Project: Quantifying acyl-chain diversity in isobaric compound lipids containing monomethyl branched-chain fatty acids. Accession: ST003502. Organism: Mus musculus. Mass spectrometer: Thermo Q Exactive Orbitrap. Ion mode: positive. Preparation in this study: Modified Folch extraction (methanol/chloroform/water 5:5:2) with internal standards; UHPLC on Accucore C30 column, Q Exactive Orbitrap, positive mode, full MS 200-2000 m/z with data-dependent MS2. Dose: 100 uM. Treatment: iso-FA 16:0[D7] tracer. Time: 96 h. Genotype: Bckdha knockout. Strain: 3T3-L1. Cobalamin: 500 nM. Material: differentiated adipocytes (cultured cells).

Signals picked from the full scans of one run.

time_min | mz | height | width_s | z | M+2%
26.62 | 936.836 | 3.7e5 | 10 | 1 | -
26.62 | 912.955 | 3.3e5 | 6 | 1 | -
26.64 | 886.735 | 3.3e5 | 7 | - | -
26.64 | 944.859 | 3.2e5 | 17 | 1 | -
26.67 | 817.764 | 2.2e6 | 9 | 1 | 23
26.67 | 895.919 | 1.3e6 | 11 | 1 | -
26.67 | 887.818 | 7.1e5 | 12 | 1 | -
26.67 | 933.786 | 4.9e5 | 8 | 1 | -
26.67 | 900.913 | 4.4e5 | 14 | 1 | -
26.67 | 880.903 | 3.7e5 | 6 | 1 | -
26.67 | 593.621 | 2.9e5 | 10 | - | -
26.68 | 839.746 | 3.4e6 | 9 | 1 | 18
26.68 | 871.844 | 3.3e6 | 8 | 1 | -
26.68 | 865.878 | 2.0e6 | 8 | - | -
26.68 | 936.966 | 1.5e6 | 7 | 1 | 24
26.68 | 862.821 | 1.5e6 | 11 | 1 | -
26.68 | 922.950 | 1.2e6 | 8 | 1 | 18
26.68 | 908.934 | 1.2e6 | 6 | 1 | 22
26.68 | 950.982 | 1.2e6 | 7 | 1 | 21
26.68 | 904.869 | 1.0e6 | 7 | 1 | -
26.68 | 890.854 | 6.6e5 | 4 | 1 | -
26.68 | 876.838 | 6.5e5 | 7 | 1 | -
26.68 | 855.717 | 4.0e5 | 8 | 1 | -
26.68 | 968.943 | 3.9e5 | 10 | - | -
26.69 | 916.831 | 2.3e6 | 10 | 1 | -
26.69 | 932.805 | 3.5e5 | 9 | - | -
26.71 | 939.905 | 9.6e5 | 10 | 1 | -
26.71 | 953.922 | 5.3e5 | 8 | 1 | -
26.71 | 995.969 | 4.4e5 | 9 | 1 | -
26.72 | 846.754 | 3.4e6 | 3 | 1 | -
26.72 | 831.813 | 3.3e6 | 3 | 1 | 14
26.72 | 827.782 | 3.1e6 | 3 | 1 | -
26.72 | 855.813 | 3.0e6 | 3 | 1 | -
26.72 | 818.723 | 2.8e6 | 3 | 1 | -
26.72 | 874.785 | 2.6e6 | 3 | 1 | -
26.72 | 794.722 | 2.5e6 | 3 | 1 | -
26.72 | 796.737 | 1.6e6 | 3 | 1 | -
26.72 | 792.708 | 1.6e6 | 3 | 1 | -
26.72 | 843.741 | 1.3e6 | 8 | 1 | 27
26.72 | 883.844 | 1.3e6 | 3 | - | -
